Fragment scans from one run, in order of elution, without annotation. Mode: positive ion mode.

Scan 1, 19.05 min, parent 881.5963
215.144 845
217.102 999
284.914 730
335.220 679
374.285 769
387.928 628
473.219 666
554.344 641
771.524 641
879.658 769

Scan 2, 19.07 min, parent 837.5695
129.989 505
158.963 465
184.074 891
375.241 495
386.905 604
649.394 564
692.989 475
760.188 584
774.485 999
835.726 584

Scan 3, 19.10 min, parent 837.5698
150.136 371
153.091 363
164.931 363
173.082 999
427.258 371
565.522 438
591.584 429
722.655 429
775.519 371
835.631 388

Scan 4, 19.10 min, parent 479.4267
225.147 384
321.326 570
419.318 314
422.359 589
426.390 378
441.287 480
459.408 371
461.426 999
462.431 455
463.427 378

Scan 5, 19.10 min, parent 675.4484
218.109 806
277.173 806
317.279 841
381.297 999
403.820 876
483.875 946
516.841 824
642.425 981
673.434 806
673.509 859

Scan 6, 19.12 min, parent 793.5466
208.919 825
227.173 825
233.176 825
345.747 904
351.018 761
380.320 729
384.259 999
484.229 809
647.180 761
755.760 999

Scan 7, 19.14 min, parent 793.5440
136.123 588
201.127 677
249.217 610
251.172 632
349.881 588
393.668 632
433.310 566
631.587 577
789.510 999
791.714 899

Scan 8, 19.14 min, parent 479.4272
217.119 128
225.135 114
321.319 112
421.357 203
422.360 140
441.289 153
461.425 397
462.420 150
463.436 151
479.434 999

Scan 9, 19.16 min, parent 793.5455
115.075 756
127.147 699
211.010 728
302.203 756
305.861 842
490.311 971
627.424 756
654.916 785
759.498 756
789.522 999

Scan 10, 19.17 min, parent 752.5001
142.055 100
146.119 100
147.122 92
181.947 123
308.184 94
417.266 100
589.526 92
745.547 117
749.539 999
750.535 436

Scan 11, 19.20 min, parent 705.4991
137.131 765
247.246 812
251.240 765
362.933 718
417.954 765
517.412 843
563.506 999
701.690 765
702.803 749
703.593 890

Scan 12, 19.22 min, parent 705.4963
174.023 73
310.207 83
317.229 65
325.270 65
349.030 63
563.503 173
564.516 73
575.386 65
703.642 80
705.507 999

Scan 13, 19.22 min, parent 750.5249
123.117 433
151.198 454
179.176 412
221.121 419
251.231 559
265.263 398
303.689 426
457.871 538
605.534 999
611.491 426

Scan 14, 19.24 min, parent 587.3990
173.083 999
184.895 376
379.161 495
401.268 384
418.881 538
474.823 393
531.435 393
551.377 452
584.488 512
585.565 427

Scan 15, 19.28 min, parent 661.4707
146.109 599
157.112 710
173.076 921
186.129 566
221.224 621
271.102 588
291.206 577
314.205 688
436.923 633
658.489 999

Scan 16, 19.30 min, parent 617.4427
115.055 504
151.144 477
173.078 795
293.208 460
360.196 522
559.516 548
614.481 584
614.562 575
615.378 513
615.553 999

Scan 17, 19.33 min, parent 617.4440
117.091 682
173.078 999
277.229 682
314.273 682
317.081 646
488.400 706
567.759 670
615.459 914
615.508 792
615.569 950

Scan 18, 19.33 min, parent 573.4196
178.917 762
283.093 745
351.698 745
375.207 796
385.029 813
418.051 881
427.246 999
550.411 796
570.313 762
570.860 982

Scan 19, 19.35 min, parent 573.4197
213.164 563
282.942 576
309.905 551
373.189 512
421.227 551
462.885 500
526.122 551
558.392 615
570.708 551
571.505 999

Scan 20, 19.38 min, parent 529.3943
185.066 793
189.125 761
207.013 936
317.963 761
400.300 841
448.903 841
511.240 761
526.272 793
526.320 730
527.340 999

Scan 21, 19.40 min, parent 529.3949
178.156 914
236.982 880
257.097 796
289.126 779
295.058 846
385.212 999
390.984 897
408.252 796
415.279 880
424.161 846

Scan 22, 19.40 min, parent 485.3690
142.000 930
173.079 809
231.102 896
231.196 775
305.210 999
365.355 792
386.443 965
400.746 844
482.267 999
483.360 947

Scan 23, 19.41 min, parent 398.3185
163.146 536
181.944 694
211.096 524
212.078 512
229.049 609
328.224 804
330.232 658
358.189 512
388.304 609
396.200 999

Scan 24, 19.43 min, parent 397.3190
146.114 657
173.079 642
185.014 699
232.976 814
236.988 885
330.001 657
343.327 699
355.189 685
359.139 728
379.312 999

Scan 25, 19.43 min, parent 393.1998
64.968 763
139.060 999
167.039 749
167.106 680
226.957 694
251.116 708
254.093 680
309.201 929
317.307 749
349.182 763

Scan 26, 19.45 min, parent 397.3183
187.171 449
188.937 491
207.016 483
280.113 383
291.255 416
299.269 424
329.224 424
339.872 416
379.290 458
395.200 999

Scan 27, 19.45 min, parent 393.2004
129.985 689
147.924 689
177.114 619
232.991 718
235.113 633
268.079 647
303.720 689
308.855 760
326.654 760
391.234 999

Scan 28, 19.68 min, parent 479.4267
133.980 201
321.327 423
322.331 303
329.241 190
355.253 211
421.359 314
441.302 412
461.430 999
462.429 412
476.358 306

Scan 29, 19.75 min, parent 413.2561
112.873 737
171.000 688
189.010 885
259.044 753
301.136 999
303.876 721
411.180 901
411.261 802
411.304 737
411.471 901

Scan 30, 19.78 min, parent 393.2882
145.936 469
148.081 371
149.022 999
167.034 704
291.180 462
316.343 356
335.057 386
336.925 379
376.769 371
390.932 454

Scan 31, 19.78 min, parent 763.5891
120.964 143
164.006 176
393.295 999
394.298 410
395.303 78
441.237 81
603.532 258
604.534 105
605.541 92
626.523 133

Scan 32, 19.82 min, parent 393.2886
120.984 739
122.954 712
149.022 985
216.229 999
297.831 780
317.655 766
355.996 807
358.762 753
362.758 944
391.147 780

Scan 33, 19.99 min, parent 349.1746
64.995 771
148.055 894
180.949 754
183.793 929
265.955 824
269.920 999
309.758 754
311.127 754
347.099 789
347.290 842

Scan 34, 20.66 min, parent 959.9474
220.919 886
475.786 716
780.445 773
781.497 698
819.160 735
833.481 848
836.979 999
856.480 792
888.972 698
929.167 678

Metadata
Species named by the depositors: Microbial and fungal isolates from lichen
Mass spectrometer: maXis
Material: agar culture extract
Data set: Lichen isolates
